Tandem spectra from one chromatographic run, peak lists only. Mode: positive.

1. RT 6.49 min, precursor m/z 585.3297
above 70% of base peak: 275.164
30-70%: 247.170 229.161
10-30%: 293.176 211.148 276.171 201.164
below 10%: 257.151 202.171 230.162 277.166 131.085 71.049 248.181 145.101 294.176 141.066 85.066

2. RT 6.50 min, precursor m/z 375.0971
above 70% of base peak: 163.039
30-70%: 177.055
10-30%: 149.059 121.066 181.052
below 10%: 164.038 159.047 175.038 178.061 235.068 145.030 103.061 161.058 135.050 311.097 267.097 201.060 187.078

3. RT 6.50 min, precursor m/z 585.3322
above 70% of base peak: 275.164
10-30%: 229.160 247.169 293.171 276.167 211.149 201.161
below 10%: 257.154 212.144 248.171 277.169 169.125 230.160 145.101 294.173 133.102 141.065 293.234

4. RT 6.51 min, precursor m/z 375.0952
above 70% of base peak: 163.040
30-70%: 177.056 149.060
10-30%: 121.064 181.048 164.041
below 10%: 311.091 135.046 159.043 195.075 265.086 93.068 161.095 293.081 178.063 131.055 165.038 267.106

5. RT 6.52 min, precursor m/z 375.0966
above 70% of base peak: 163.038
30-70%: 177.054
10-30%: 149.059 181.050 121.063
below 10%: 164.043 159.043 178.056 145.027 131.043 175.045 195.063 133.061 179.084 265.110 311.098 189.181 225.095

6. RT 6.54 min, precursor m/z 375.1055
above 70% of base peak: 163.039
30-70%: 149.059 177.054
10-30%: 121.064 181.049
below 10%: 164.042 159.046 123.042 195.067 145.028 150.060 175.041 135.045 178.060 103.056 122.070 265.082 179.063

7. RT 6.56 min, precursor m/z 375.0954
above 70% of base peak: 163.040
30-70%: 177.054 149.058
10-30%: 121.062 164.041
below 10%: 181.048 135.041 195.070 175.038 178.057 159.047 117.035 339.086 196.071 311.093 265.089 123.045 235.059

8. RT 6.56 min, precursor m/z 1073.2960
above 70% of base peak: 375.105 357.097
30-70%: 163.038
10-30%: 195.066 376.113 358.100 177.057 377.118
below 10%: 537.163 181.048 359.102 265.068 164.048 325.091 730.167 247.075 311.126 519.154

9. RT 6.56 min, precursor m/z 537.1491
above 70% of base peak: 163.040 177.056
30-70%: 181.051
10-30%: 179.071 357.099 195.064 164.048 377.090 197.080 167.068 149.059
below 10%: 178.058 151.074 377.148 358.110 145.027 339.100 155.035

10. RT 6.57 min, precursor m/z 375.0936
above 70% of base peak: 163.039
30-70%: 177.056 149.060
10-30%: 181.050 121.063
below 10%: 123.044 164.044 159.044 195.063 175.035 145.028 178.055 293.079 235.064 131.049 247.063 133.064 311.094

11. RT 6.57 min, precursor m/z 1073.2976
above 70% of base peak: 375.107 357.096
30-70%: 163.036
10-30%: 376.114 358.102 195.065 181.048 177.053
below 10%: 537.187 377.117 164.046 178.064 325.088 196.069 517.125 539.163 339.099 535.118

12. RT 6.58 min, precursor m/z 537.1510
above 70% of base peak: 163.039
30-70%: 177.053 181.048 179.072
10-30%: 197.083 377.088 195.064 357.104 149.061 178.059
below 10%: 164.043 359.103 182.047 175.074 339.101 378.085 145.037 231.095

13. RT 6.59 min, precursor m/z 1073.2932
above 70% of base peak: 375.106 357.097
30-70%: 163.040 376.111
10-30%: 195.062 181.048 358.105 377.112 177.056
below 10%: 537.161 325.083 164.046 179.065 539.176 538.160 357.231 329.118 339.126

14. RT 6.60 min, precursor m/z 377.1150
above 70% of base peak: 163.039
30-70%: 177.055 164.041
10-30%: 178.061 149.059 121.061 179.070 181.052
below 10%: 81.067 161.056 175.035 265.091 105.086 151.073 135.045 293.086 213.097 93.070

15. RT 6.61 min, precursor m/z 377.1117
above 70% of base peak: 163.039
30-70%: 177.055 149.062
10-30%: 181.050 164.043 121.066 133.062 165.046
below 10%: 145.028 152.093 161.066 175.035 179.101 178.057 159.044 167.066 321.108 89.042

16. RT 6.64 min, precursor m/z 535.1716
above 70% of base peak: 177.055
10-30%: 163.037 179.064 178.056 339.106
below 10%: 145.028 178.087 195.062 181.057 149.055 321.101 357.092 161.070 340.106 322.115 149.103

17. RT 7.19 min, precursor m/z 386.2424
above 70% of base peak: 315.196
10-30%: 316.199 333.205 185.127 287.200
below 10%: 229.175 269.190 209.132 229.117 132.092 314.219 127.111 241.199 297.178 137.063 93.070 125.098 241.241

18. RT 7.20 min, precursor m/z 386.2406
above 70% of base peak: 315.192
10-30%: 316.199 287.197 333.210 269.195 333.268 127.111 185.127
below 10%: 297.185 131.084 161.108 143.082 121.099 195.123 159.121 241.193 185.164 251.175

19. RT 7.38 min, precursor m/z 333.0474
above 70% of base peak: 318.037
10-30%: 319.039 315.198
below 10%: 93.071 127.110 317.025 291.171 153.027 290.047 299.227 316.239 224.139 284.130 168.041 191.103

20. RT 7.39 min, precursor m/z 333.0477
above 70% of base peak: 318.037
10-30%: 318.090 319.046
below 10%: 153.014 315.203 125.095 105.068 211.159 93.087 290.043 184.903 147.130 160.084 253.222 216.049 318.155 206.059 289.029

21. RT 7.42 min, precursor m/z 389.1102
above 70% of base peak: 177.054
10-30%: 145.026 178.058
below 10%: 175.040 195.066 149.059 146.030 117.034 173.056 179.061 150.064 317.268 71.029 121.059 289.241 289.116 239.110

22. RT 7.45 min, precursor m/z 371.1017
above 70% of base peak: 177.055
30-70%: 175.037
10-30%: 178.055 137.059 307.087 176.039 145.030
below 10%: 159.051 131.048 263.125 163.143 196.098 297.107 183.051 149.068 325.106 285.059 243.064

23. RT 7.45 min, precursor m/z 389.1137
above 70% of base peak: 177.056
10-30%: 195.065 145.028 149.060
below 10%: 178.060 159.046 121.065 137.060 175.043 122.069 177.116 173.055 179.071 177.185 76.893 117.034 279.099 135.052

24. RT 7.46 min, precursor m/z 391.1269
above 70% of base peak: 177.054
10-30%: 178.058 149.060 195.067
below 10%: 145.028 179.064 91.052 121.069 151.076 133.066 146.042 196.067 109.063 297.103 195.108 124.081 180.118 107.046

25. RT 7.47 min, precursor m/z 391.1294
above 70% of base peak: 177.055
10-30%: 178.061 195.067
below 10%: 145.029 149.060 121.064 179.066 81.070 196.069 133.064 161.068 150.061 219.060 265.070 275.075 311.110 308.113 119.088

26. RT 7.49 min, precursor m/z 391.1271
above 70% of base peak: 177.055
10-30%: 178.060 195.065 179.074
below 10%: 145.031 149.063 230.049 229.136 196.066 307.114 161.070 197.082 105.091 325.099 133.066 125.037 121.062 279.108

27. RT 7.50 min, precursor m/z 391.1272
above 70% of base peak: 177.055
10-30%: 178.061 195.066 179.070 145.025 149.062
below 10%: 197.074 151.071 121.060 81.074 137.059 247.077 298.181 173.062 197.127 135.081 159.109 320.043

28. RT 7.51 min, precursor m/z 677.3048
above 70% of base peak: 163.040
30-70%: 325.093
10-30%: 317.209 164.042
below 10%: 289.219 271.209 299.197 326.105 181.048 479.265 307.080 109.101 300.187 335.224 640.397 481.253 273.252 127.041

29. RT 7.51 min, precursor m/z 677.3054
above 70% of base peak: 163.040
30-70%: 325.090
10-30%: 164.043
below 10%: 181.051 317.212 289.214 479.255 271.204 307.076 326.104 299.205 480.262 290.209 307.116 127.108 641.282 300.204 243.207

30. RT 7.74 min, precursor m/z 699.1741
above 70% of base peak: 163.038
10-30%: 164.041 325.090 177.057
below 10%: 181.055 357.093 307.081 313.069 195.065 291.247

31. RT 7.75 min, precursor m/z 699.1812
above 70% of base peak: 163.039
10-30%: 325.098 164.043
below 10%: 181.050 177.054 178.060 646.744 679.185 167.072 175.030

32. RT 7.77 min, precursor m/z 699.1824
above 70% of base peak: 163.040
10-30%: 325.090 177.054 326.094
below 10%: 164.040 181.055 195.064 340.102 307.076 401.295 264.118

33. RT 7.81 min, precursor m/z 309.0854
above 70% of base peak: 163.039
10-30%: 135.046 164.042
below 10%: 145.032 163.094 145.102 89.035 159.039 247.098 231.122

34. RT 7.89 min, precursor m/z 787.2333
above 70% of base peak: 309.100
10-30%: 291.083 310.103 163.041 292.084
below 10%: 251.130 309.249 309.203 311.100

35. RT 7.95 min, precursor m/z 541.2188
above 70% of base peak: 177.054
30-70%: 195.064 149.059
10-30%: 167.108 343.154 149.091 121.101 178.056 167.068 150.060 93.070
below 10%: 121.062 175.046 179.070 77.036 168.113 105.068 297.144

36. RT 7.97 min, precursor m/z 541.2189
above 70% of base peak: 177.056
30-70%: 195.065
10-30%: 167.107 343.152 149.094 121.100 178.059 149.062 167.070 344.154
below 10%: 150.060 325.150 159.051 196.072 107.084 121.064 297.147 93.070

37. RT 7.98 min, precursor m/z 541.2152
above 70% of base peak: 177.055
10-30%: 195.066 167.106 121.102 149.059 149.092 167.070 343.158
below 10%: 178.059 105.068 307.135 344.150 121.068 150.101 325.145 321.104 297.142 107.085

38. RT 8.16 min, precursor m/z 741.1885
above 70% of base peak: 177.057 427.105
30-70%: 428.104
10-30%: 445.107 687.164 723.204 409.101 651.203 705.193 724.180 657.167
below 10%: 355.079 724.268 379.113 379.076 658.223 603.144 706.263

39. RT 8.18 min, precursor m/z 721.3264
above 70% of base peak: 207.064
10-30%: 369.114 208.071
below 10%: 351.112 479.261 207.145 370.104 538.298 145.110 175.036

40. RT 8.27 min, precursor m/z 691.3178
above 70% of base peak: 177.055
30-70%: 339.107
10-30%: 178.058
below 10%: 340.115 299.211 479.276 673.307 317.215 271.208 259.203 324.136 480.303

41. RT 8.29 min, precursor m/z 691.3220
above 70% of base peak: 177.055
10-30%: 339.107 178.057
below 10%: 289.217 340.108 317.233 299.203 145.035 271.200 673.354 479.271 321.091 318.211 300.205 510.045

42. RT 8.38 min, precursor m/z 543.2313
above 70% of base peak: 177.056
30-70%: 345.174 169.123
10-30%: 195.065 149.062 346.178 178.055 363.177 327.168 167.071 187.132 123.118
below 10%: 151.110 175.037 364.180 141.122 150.061 121.067

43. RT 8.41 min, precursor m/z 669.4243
above 70% of base peak: 299.201
30-70%: 317.212 271.205
10-30%: 300.203 187.074 335.220 253.196 243.139 109.102 318.213 281.192
below 10%: 243.212 261.150 175.076 215.143 95.084 272.208 189.085

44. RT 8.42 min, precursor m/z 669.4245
above 70% of base peak: 299.200
30-70%: 317.212 271.205
10-30%: 253.195 335.221 300.205 187.074 318.212 243.139 109.101 281.192
below 10%: 272.209 243.212 189.088 231.139 261.143 95.085 289.220

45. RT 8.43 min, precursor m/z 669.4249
above 70% of base peak: 299.201
30-70%: 317.211 271.206
10-30%: 300.202 253.195 335.221 187.076 243.139 109.101 318.211 281.190
below 10%: 243.212 272.208 231.137 175.078 287.201 261.149 215.141

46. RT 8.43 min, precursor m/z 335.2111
above 70% of base peak: 109.103 81.070
30-70%: 131.087 105.070 133.102 93.070 157.099 143.086 69.069 145.102 95.086 185.131 129.068 91.053 187.149 107.085 197.133
10-30%: 121.101

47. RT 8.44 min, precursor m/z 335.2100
above 70% of base peak: 109.101 81.070 131.085
30-70%: 91.055 95.086 143.086 145.102 133.101 105.070 117.071 129.069 107.087 67.054 173.133 69.069 121.102 197.132 187.147

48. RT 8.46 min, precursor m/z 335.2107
above 70% of base peak: 109.101 81.070
30-70%: 95.087 69.069 145.101 119.087 131.087 143.084 91.053 133.101 105.070 107.085 171.118 93.071 185.136 299.205 117.069 253.195

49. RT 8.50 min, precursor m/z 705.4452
above 70% of base peak: 299.200 317.213
30-70%: 335.224 271.206
10-30%: 253.196 318.216 187.075 109.099 300.206 272.211 261.145 243.137
below 10%: 215.141 281.192 231.146 336.266 336.220 201.157

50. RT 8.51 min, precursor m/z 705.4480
above 70% of base peak: 299.202 317.212
30-70%: 335.223 271.205
10-30%: 300.205 187.075 318.219 253.199 109.102 281.192 243.141 261.147
below 10%: 336.229 189.091 272.214 243.201 173.058 175.146

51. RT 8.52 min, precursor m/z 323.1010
above 70% of base peak: 177.056
10-30%: 145.027 178.058
below 10%: 117.032 149.059 109.116 185.125 187.144 111.046 77.038 197.076 91.060 146.031

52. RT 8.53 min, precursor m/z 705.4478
above 70% of base peak: 299.199 317.211
30-70%: 271.204
10-30%: 335.220 300.200 253.194 318.215 187.076 336.225 109.100 243.138
below 10%: 243.213 175.072 203.103 272.207 287.204 161.136 281.190

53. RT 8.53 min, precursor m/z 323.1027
above 70% of base peak: 177.056
10-30%: 145.027 178.058
below 10%: 218.194 111.043 95.089 149.059 178.163

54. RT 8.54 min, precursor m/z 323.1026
above 70% of base peak: 177.053
10-30%: 145.027 178.057
below 10%: 146.029 179.069 111.043 163.034 117.030 133.093 83.047 155.105

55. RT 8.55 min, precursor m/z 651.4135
above 70% of base peak: 299.200
10-30%: 317.211 271.205 318.217 300.205 187.077 253.196 281.197 175.097 157.104
below 10%: 133.100 261.145 249.143 187.153 185.119 175.074 335.221 178.135

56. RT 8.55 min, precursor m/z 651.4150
above 70% of base peak: 299.200
30-70%: 317.208 271.203 281.191
10-30%: 335.228 300.206 253.202 109.100 318.210 187.077 243.139
below 10%: 243.210 231.133 95.092 282.191 263.184 197.152 175.083

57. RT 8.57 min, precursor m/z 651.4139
above 70% of base peak: 299.200
30-70%: 317.211 271.206
10-30%: 253.195 300.205 281.190 243.206 335.225 231.142 261.149 243.139 187.076
below 10%: 272.211 189.090 109.098 287.201 161.109 244.217

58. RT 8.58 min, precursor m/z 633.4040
above 70% of base peak: 299.201
30-70%: 271.207 317.213
10-30%: 281.191 253.197 300.207 109.103 282.194 243.210
below 10%: 159.117 243.144 261.148 197.132 215.161 272.208 121.101 145.100 269.185

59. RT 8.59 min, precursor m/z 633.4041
above 70% of base peak: 299.201
30-70%: 271.205 317.211 281.190
10-30%: 300.205 253.198 109.101 243.139 243.211 318.214
below 10%: 272.211 261.148 282.195 215.144 197.131 263.183 187.075 269.186

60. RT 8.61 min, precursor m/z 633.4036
above 70% of base peak: 299.201
30-70%: 271.206 317.212
10-30%: 281.191 300.206 253.197 243.210
below 10%: 272.210 261.150 243.137 109.101 318.216 197.131 282.193 254.199 263.177 159.113 215.143

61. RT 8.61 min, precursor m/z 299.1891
above 70% of base peak: 109.101 145.102 95.085 131.085 69.069 143.087 105.071
30-70%: 119.086 93.072 187.147 133.100 81.071 159.116 253.195 107.087 117.070 197.132 121.100

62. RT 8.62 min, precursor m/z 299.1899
above 70% of base peak: 109.100 105.071
30-70%: 145.100 131.086 143.086 69.069 95.085 119.087 133.101 93.069 253.193 91.053 81.070 197.131 161.133 187.144 107.086 183.117

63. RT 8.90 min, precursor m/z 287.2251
above 70% of base peak: 119.086
30-70%: 159.116 105.069
10-30%: 145.100 157.102 95.081 69.069 171.122 133.105 143.085 81.070
below 10%: 131.090 120.088 79.055 161.093 109.105 117.070 185.135

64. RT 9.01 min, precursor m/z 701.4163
above 70% of base peak: 333.210
30-70%: 351.213
10-30%: 334.212 271.209 131.083 305.210 352.216 211.146 201.165 197.132 145.102 95.085 299.198 109.100 257.156 253.195 125.092 245.152

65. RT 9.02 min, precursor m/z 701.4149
above 70% of base peak: 333.207
30-70%: 351.219
10-30%: 305.212 334.209 271.210 299.201 145.101 253.198 109.101 97.064 133.100 189.089 243.205 131.084 175.073 197.130 129.072 201.164

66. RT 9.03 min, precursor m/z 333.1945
above 70% of base peak: 276.232 93.071 131.085 105.071 91.055
30-70%: 117.067 95.086 143.085 133.098 81.070 119.085 79.053 107.085 155.087 67.051 145.103 171.115 109.101

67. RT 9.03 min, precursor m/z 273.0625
above 70% of base peak: 153.019
10-30%: 147.046 69.073 159.118
below 10%: 129.069 257.147 185.140 119.049 183.112 211.142 109.100 148.049 119.084 131.089 157.100 171.120 109.063 143.090

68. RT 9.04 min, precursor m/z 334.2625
above 70% of base peak: 276.232
30-70%: 131.085 81.069 91.054
10-30%: 145.101 74.061 143.087 93.071 105.070 107.087 79.054 277.234 332.259 69.069 316.264 109.100 119.086 117.068

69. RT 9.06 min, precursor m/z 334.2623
above 70% of base peak: 276.235
30-70%: 74.060
10-30%: 316.266 91.054 109.102 277.238 105.070 131.084 95.087 145.102 107.085 81.069 69.071 119.086 183.120 157.101 133.101 79.056

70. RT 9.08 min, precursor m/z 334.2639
above 70% of base peak: 276.233
10-30%: 145.100 74.060 105.069 131.085 81.069 109.102 95.085 91.055 316.263 277.232 79.053 69.068 93.070 143.084 117.070 119.084 133.101

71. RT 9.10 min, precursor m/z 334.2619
above 70% of base peak: 276.232
10-30%: 131.085 119.085 143.085 69.070 93.070 145.100 91.055 95.086 109.102 107.086 105.069 81.070 74.060 117.072 277.235 316.265 185.134

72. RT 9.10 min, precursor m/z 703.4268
above 70% of base peak: 333.209
30-70%: 317.213 271.206 351.221 334.210 299.201 335.217
10-30%: 289.214 253.195 318.213 305.215 352.219 131.085 298.196 143.085 109.101 197.139 211.148

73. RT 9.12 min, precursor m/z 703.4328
above 70% of base peak: 317.211 333.207 289.217
30-70%: 271.204 335.224 351.216 299.202 318.214 253.196
10-30%: 334.210 300.208 353.230 272.210 201.163 131.086 290.219 135.117 243.214

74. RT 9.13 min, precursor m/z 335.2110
above 70% of base peak: 276.232
30-70%: 131.086 185.134
10-30%: 145.100 173.131 135.118 277.236 109.101 105.071 169.100 143.085 107.085 159.118 133.100 199.143 129.071 71.050 119.085

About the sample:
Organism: Eremophila reticulata
Mass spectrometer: micrOTOF-Q II
Study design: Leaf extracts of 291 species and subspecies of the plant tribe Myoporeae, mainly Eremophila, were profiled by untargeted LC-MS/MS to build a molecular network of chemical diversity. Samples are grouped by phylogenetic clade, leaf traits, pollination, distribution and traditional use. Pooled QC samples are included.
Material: leaf extract
Setting: eremean
Phylogenetic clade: h11
Data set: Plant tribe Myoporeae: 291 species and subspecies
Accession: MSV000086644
